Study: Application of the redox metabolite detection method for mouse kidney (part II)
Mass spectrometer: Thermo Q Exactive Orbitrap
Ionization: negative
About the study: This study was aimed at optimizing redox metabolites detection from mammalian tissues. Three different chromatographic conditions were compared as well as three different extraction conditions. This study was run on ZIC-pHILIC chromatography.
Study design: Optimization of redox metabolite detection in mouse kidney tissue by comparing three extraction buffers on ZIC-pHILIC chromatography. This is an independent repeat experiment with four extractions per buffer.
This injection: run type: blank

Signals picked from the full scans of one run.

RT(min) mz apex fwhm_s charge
6.37 75.009 9.7e4 42 -
6.37 94.977 6.7e4 13 -
6.40 76.970 6.3e5 22 -
6.40 96.977 3.1e5 15 -
6.42 114.936 9.8e4 16 -
6.42 125.900 7.1e4 12 -
6.45 135.971 6.3e5 10 -
6.52 166.054 5.6e5 9 -
6.55 94.981 8.3e6 12 -
6.55 100.986 1.1e6 9 -
6.62 166.054 5.0e5 6 1
6.62 125.900 7.0e4 18 -
6.65 169.087 6.3e4 37 -
6.70 94.981 8.3e6 10 -
6.70 143.108 6.3e5 12 -
6.72 100.986 1.0e6 6 -
6.72 103.999 2.5e5 523 -
6.75 95.980 4.6e5 21 -
6.77 135.971 6.1e5 9 -
6.77 114.936 9.6e4 6 -
6.77 380.863 6.1e4 3 -
6.82 105.936 2.7e5 220 -
6.85 100.986 1.0e6 6 -
6.87 94.981 8.1e6 18 -
6.90 76.970 5.8e5 16 -
6.90 166.054 5.2e5 13 -
6.90 156.943 1.8e5 76 -
6.92 96.977 2.9e5 7 -
6.92 114.936 8.2e4 9 -
6.95 135.971 5.6e5 6 -
6.95 125.900 7.5e4 12 -
7.00 91.022 6.2e5 15 -
7.05 135.945 3.1e5 49 -
7.05 114.936 8.7e4 15 -
7.07 313.931 1.5e5 187 -
7.07 125.900 6.2e4 6 -
7.10 117.019 1.2e5 39 -
7.12 96.977 3.1e5 7 -
7.15 94.977 6.1e4 21 -
7.20 91.022 5.8e5 6 -
7.20 128.035 1.1e5 333 -
7.22 76.970 6.4e5 22 -
7.27 96.977 2.6e5 7 -
7.27 86.000 6.9e4 42 -
7.27 125.900 5.9e4 12 -
7.32 100.986 1.1e6 6 -
7.35 90.971 3.1e5 123 -
7.35 96.977 2.8e5 4 -
7.35 85.030 9.1e4 226 -
7.37 143.108 6.4e5 36 -
7.37 94.993 7.4e4 33 -
7.37 114.936 6.8e4 10 -
7.40 73.029 2.8e5 276 -
7.47 156.955 6.9e4 39 -
7.52 94.981 7.4e6 10 -
7.52 100.986 1.1e6 13 -
7.55 312.914 9.5e4 22 -
7.57 224.083 6.5e4 3 -
7.60 143.108 5.7e5 6 -
7.67 100.986 1.0e6 6 -
7.70 121.029 3.9e5 46 -
7.70 170.997 8.0e4 174 -
7.72 143.108 6.1e5 22 -
7.77 91.022 5.7e5 9 -
7.77 96.977 2.7e5 7 -
7.80 100.986 9.7e5 4 -
7.85 125.900 7.6e4 18 -
7.87 76.970 5.2e5 4 -
7.87 117.019 1.0e5 18 -
7.90 123.902 2.1e5 313 -
7.92 94.981 7.5e6 9 -
7.92 172.958 2.5e6 111 -
7.92 132.868 1.2e5 25 -
7.97 90.971 3.8e5 34 -
8.00 100.986 1.1e6 6 -
8.00 134.865 6.6e4 24 -
8.00 286.912 6.2e4 21 -
8.02 135.030 8.0e4 67 -
8.05 165.019 5.1e5 127 -
8.05 90.971 4.0e5 4 -
8.05 208.935 2.2e5 27 -
8.05 210.932 1.2e5 24 -
8.10 76.970 5.4e5 30 -
8.12 100.986 9.9e5 13 -
8.12 244.906 1.7e5 344 -
8.15 90.971 4.2e5 9 -
8.22 358.881 7.6e4 7 -
8.25 94.981 7.5e6 10 -
8.30 135.971 4.7e5 19 -
8.30 84.009 4.6e5 108 -
8.32 143.108 6.2e5 28 -
8.35 121.029 3.9e5 7 -
8.37 100.986 1.0e6 12 -
8.37 122.968 4.7e5 180 -
8.37 95.980 4.3e5 94 -
8.40 94.981 7.1e6 4 -
8.42 96.977 2.8e5 33 -
8.47 94.981 7.3e6 7 -
8.47 76.970 5.6e5 6 -
8.47 90.971 5.0e5 19 -
8.52 100.986 9.9e5 6 -
8.52 350.870 7.2e4 36 -
8.60 76.970 5.3e5 6 -
8.67 84.009 4.5e5 13 -
8.67 310.878 1.3e5 127 -
8.72 143.108 6.0e5 6 -
8.79 90.971 5.4e5 7 -
8.79 224.083 6.8e4 3 -
8.79 250.145 6.3e4 28 -
8.87 400.869 1.1e5 30 -
8.92 100.986 1.0e6 6 -
8.92 94.993 7.2e4 30 -
8.94 194.940 1.3e5 293 -
8.97 122.968 5.0e5 19 -
8.99 94.981 7.4e6 7 -
8.99 90.971 5.4e5 7 -
8.99 84.009 4.6e5 13 -
8.99 95.980 4.1e5 18 -
8.99 96.977 3.1e5 10 -
9.02 87.009 8.6e4 259 -
9.02 268.924 8.3e4 127 -
9.04 398.873 6.3e4 21 -
9.09 91.022 6.4e5 33 -
9.09 121.030 4.6e5 51 -
9.09 113.061 6.0e4 42 -
9.14 100.986 9.6e5 4 -
9.17 94.981 7.7e6 10 -
9.19 96.977 2.9e5 7 -
9.19 234.932 7.0e4 6 -
9.24 94.981 7.7e6 7 -
9.24 84.009 5.1e5 19 -
9.27 105.936 1.5e5 117 -
9.27 129.056 9.9e4 55 -
9.29 95.980 4.1e5 31 -
9.29 94.977 6.0e4 9 -
9.32 122.968 5.3e5 25 -
9.32 94.993 8.1e4 9 -
9.34 100.986 9.9e5 12 -
9.34 121.030 4.8e5 269 -
9.42 140.966 1.1e5 55 -
9.44 94.981 7.5e6 27 -
9.44 90.971 6.3e5 21 -
9.44 334.896 1.6e5 417 -
9.44 166.023 7.1e4 138 -
9.44 416.842 6.4e4 6 -
9.47 100.986 1.0e6 10 -
9.52 94.984 6.3e4 7 -
9.57 96.977 2.5e5 9 -
9.62 100.986 1.0e6 13 -
9.62 143.108 6.5e5 24 -
9.62 91.022 5.9e5 28 -
9.64 260.929 6.1e4 16 -
9.67 95.980 3.9e5 9 -
9.69 116.960 1.5e5 334 -
9.74 129.019 2.5e5 245 -
9.74 434.844 6.1e4 12 -
9.79 140.966 1.5e5 279 -
9.82 100.986 1.0e6 9 -
9.82 84.009 6.7e5 26 -
9.82 135.971 4.4e5 78 -
9.82 74.994 1.2e5 43 -
9.82 233.924 1.2e5 51 -
9.84 143.108 5.9e5 19 -
9.89 94.981 7.3e6 10 -
9.89 96.977 2.7e5 7 -
9.97 100.986 9.3e5 7 -
9.97 90.971 7.2e5 17 -
9.97 147.030 1.1e5 107 -
9.99 122.968 4.9e5 8 -
10.07 147.030 1.1e5 26 -
10.10 96.978 2.5e5 11 -
10.10 134.973 1.1e5 251 -
10.14 94.981 7.3e6 17 -
10.14 100.986 9.9e5 9 -
10.14 90.971 6.5e5 11 -
10.14 80.965 1.7e5 343 -
10.14 88.004 1.1e5 47 -
10.28 76.970 5.6e5 88 -
10.36 100.986 1.0e6 41 -
10.36 234.922 1.0e5 8 -
10.36 174.962 9.1e4 126 -
10.36 148.962 6.3e4 50 -
10.39 94.981 7.3e6 11 -
10.39 172.958 4.6e6 364 -
10.39 96.977 2.9e5 17 -
10.39 294.904 2.1e5 509 -
10.39 240.871 6.9e4 54 -
10.43 154.947 6.6e5 182 -
10.46 90.971 6.9e5 26 -
10.46 173.958 4.8e5 385 -
10.46 191.020 7.1e4 84 -
10.50 156.943 5.9e5 203 -
10.50 174.955 3.3e5 364 -
10.50 310.902 1.6e5 257 -
10.57 232.925 6.2e5 290 -
10.61 74.994 1.2e5 33 -
10.61 156.955 9.1e4 213 -
10.65 96.977 2.2e5 9 -
10.68 336.899 1.0e5 158 -
10.68 133.014 7.0e4 44 -
10.72 94.981 7.2e6 7 -
10.72 84.009 5.9e5 46 -
10.79 154.947 6.8e5 39 -
10.79 155.947 8.6e4 222 -
10.79 416.843 6.6e4 4 -
10.86 296.883 8.7e4 9 -
10.90 143.108 5.8e5 26 -
10.94 292.891 1.1e5 124 -
10.97 94.981 6.8e6 20 -
10.97 91.022 6.1e5 48 -
10.97 169.087 7.6e4 15 -
11.01 84.009 5.3e5 11 -
11.08 100.986 9.2e5 17 -
11.08 96.977 2.2e5 11 -
11.12 238.889 8.1e4 57 -
11.15 122.968 5.5e5 81 -
11.19 90.971 6.8e5 44 -
11.23 246.930 1.6e5 158 1
11.34 154.947 5.2e5 11 -
11.34 73.030 2.5e5 22 -
11.41 100.986 8.5e5 7 -
11.45 84.009 6.5e5 17 -
11.45 188.954 6.9e4 148 -
11.48 94.981 6.2e6 35 -
11.48 96.977 2.4e5 46 -
11.52 143.108 6.3e5 35 -
11.55 257.925 6.9e4 12 -
11.59 90.971 6.4e5 15 -
11.59 154.947 6.0e5 87 -
11.59 84.009 5.0e5 9 -
11.63 122.968 5.2e5 28 -
11.63 250.145 6.7e4 16 -
11.66 100.986 8.9e5 9 -
11.66 94.993 1.3e5 87 -
11.74 90.971 6.6e5 11 -
11.74 135.945 1.7e5 57 -
11.77 91.022 6.1e5 37 -
11.77 145.051 6.6e4 254 -
11.81 200.986 8.4e4 70 -
11.84 96.960 3.1e5 24 -
11.84 158.935 1.2e5 24 -
11.88 118.942 1.9e5 22 -
11.88 224.906 1.3e5 16 -
11.92 264.899 8.2e4 11 -
11.92 192.910 6.2e4 22 -
11.99 122.968 5.7e5 9 -
12.03 94.981 5.7e6 9 -
12.06 100.986 1.2e6 15 -
12.06 84.009 8.3e5 31 -
12.06 135.971 4.7e5 72 -
12.06 239.140 8.0e4 34 1
12.14 169.087 6.4e4 24 -
12.17 94.981 5.6e6 11 -
12.28 100.986 9.3e5 17 -
12.28 140.978 2.9e5 28 -
12.28 74.994 1.2e5 261 -
12.32 90.971 7.1e5 7 -
12.32 162.960 1.8e5 619 -
12.35 156.943 6.0e5 46 -
12.39 91.022 6.0e5 37 -
12.43 94.981 5.9e6 41 -
12.43 96.977 2.1e5 26 -
12.46 84.009 7.8e5 17 -
12.46 90.971 6.6e5 9 -
12.46 122.968 5.1e5 20 -
12.46 294.135 6.8e4 95 -
12.53 328.879 2.2e5 392 -
12.64 100.986 9.0e5 15 -
12.64 90.971 7.1e5 13 -
12.64 156.943 6.3e5 54 -
12.79 143.108 5.7e5 54 -
12.79 135.945 1.6e5 84 -
12.79 240.871 1.3e5 25 -
12.79 134.973 9.2e4 100 -
12.79 394.851 9.0e4 141 -
12.79 238.870 8.6e4 24 -
12.83 96.977 1.9e5 13 -
12.86 100.986 8.9e5 17 -
12.86 90.971 6.7e5 11 -
12.86 234.872 8.2e4 22 -
12.86 260.929 6.3e4 53 -
12.90 237.871 9.5e4 20 -
12.97 84.009 5.8e5 13 -
13.04 91.022 5.5e5 11 -
13.04 122.968 5.3e5 13 -
13.08 96.977 1.8e5 20 -
13.08 213.186 6.0e4 11 -
13.15 122.968 5.5e5 39 -
13.15 306.897 8.1e4 61 -
13.15 344.853 7.2e4 102 -
13.19 103.999 6.3e4 74 -
13.23 100.986 8.8e5 15 -
13.26 94.981 5.4e6 26 -
13.26 288.887 8.4e4 30 -
13.26 148.962 6.4e4 89 -
13.33 91.022 6.4e5 20 -
13.33 116.929 5.0e5 26 -
13.33 115.040 1.6e5 191 -
13.37 90.971 7.0e5 26 -
13.41 140.978 2.9e5 261 -
13.44 100.986 9.0e5 11 -
13.44 73.029 2.6e5 86 -
13.48 336.899 8.4e4 36 -
13.55 156.943 6.3e5 22 -
13.59 116.929 8.4e5 9 -
13.62 286.922 6.2e4 26 -
13.77 100.986 8.2e5 11 -
13.77 172.917 6.0e4 320 -
13.81 138.942 1.1e5 362 -
13.95 256.890 1.1e5 243 -
13.99 100.986 8.3e5 11 -
13.99 91.022 6.0e5 21 -
14.01 134.973 6.7e4 42 -
14.06 76.970 3.6e5 200 -
14.06 138.020 6.6e4 49 -
14.11 90.971 6.5e5 42 -
14.11 143.108 6.2e5 9 -
14.14 156.943 6.3e5 47 -
14.14 154.947 2.0e5 76 -
14.16 351.860 6.9e4 4 1
14.19 117.929 8.1e5 10 -
14.19 122.968 5.6e5 55 -
14.19 96.977 1.9e5 19 -
14.21 239.060 7.1e4 18 -
14.29 135.045 6.1e4 13 -
14.31 196.903 3.1e5 184 -
14.36 117.929 9.9e5 10 1
14.36 91.022 6.0e5 19 -
14.39 100.986 7.8e5 9 -
14.41 87.009 9.2e4 106 -
14.44 270.889 8.9e4 36 -
14.46 117.929 1.1e6 6 -
14.46 115.076 3.7e5 78 -
14.46 166.054 1.7e5 87 -
14.46 131.035 6.7e4 9 -
14.49 362.855 6.5e4 18 -
14.49 434.843 6.4e4 4 -
14.49 257.925 6.2e4 4 -
14.51 91.022 6.3e5 12 -
14.54 350.861 2.1e5 115 -
14.56 117.929 1.2e6 6 -
14.56 84.009 8.0e5 57 -
14.56 166.023 7.1e4 21 -
14.59 99.926 1.0e5 22 -
14.59 312.914 9.1e4 7 -
14.59 116.933 6.8e4 7 -
14.61 143.108 5.9e5 39 -
14.61 75.009 1.1e5 511 -
14.61 128.035 8.8e4 126 -
14.61 250.145 6.8e4 6 -
14.64 117.929 1.1e6 13 -
14.64 100.986 8.3e5 13 -
14.64 273.883 3.0e5 180 -
14.64 96.977 1.8e5 13 -
14.64 274.880 1.3e5 42 -
14.64 234.872 9.3e4 33 -
14.66 90.971 5.9e5 7 -
14.69 156.921 1.1e5 52 -
14.71 194.906 8.2e6 216 -
14.71 192.911 4.2e5 175 -
14.71 118.927 3.3e5 159 -
14.71 216.854 9.1e4 70 -
14.74 118.041 6.5e4 55 -
14.76 176.895 6.0e4 64 -
14.79 272.883 1.4e6 192 -
14.81 94.993 3.1e5 124 -
14.84 212.879 6.6e4 46 -
14.84 260.929 6.4e4 6 -
14.84 103.999 6.0e4 36 -
14.86 116.929 1.0e7 193 -
14.86 195.906 1.2e6 177 1
14.86 90.971 6.5e5 13 -
14.86 73.029 2.7e5 76 -
14.86 178.903 1.8e5 115 -
14.86 237.871 1.2e5 16 -
14.89 100.986 8.9e5 13 -
14.89 114.934 5.6e5 63 -
14.89 122.968 5.5e5 15 -
14.89 244.875 1.1e5 54 -
14.89 99.926 8.1e4 9 -
14.91 138.911 1.9e5 139 -
14.96 91.022 6.1e5 31 -
14.96 75.045 7.5e4 10 -
14.98 172.886 6.2e4 31 -
14.98 135.045 6.2e4 39 -
15.01 84.009 9.2e5 24 -
15.01 296.883 9.5e4 15 -
15.03 96.977 1.7e5 75 -
15.03 238.870 1.1e5 85 -
15.03 116.933 7.5e4 24 -
15.08 290.894 9.0e4 31 -
15.11 172.958 9.9e5 168 -
15.11 316.890 2.2e5 60 -
15.11 240.871 1.7e5 91 -
15.11 236.870 7.4e4 21 -
15.11 194.915 6.3e4 13 -
15.16 239.871 7.6e4 15 -
15.18 140.966 1.3e5 79 -
15.18 224.083 7.1e4 4 -
15.21 100.986 8.2e5 12 -
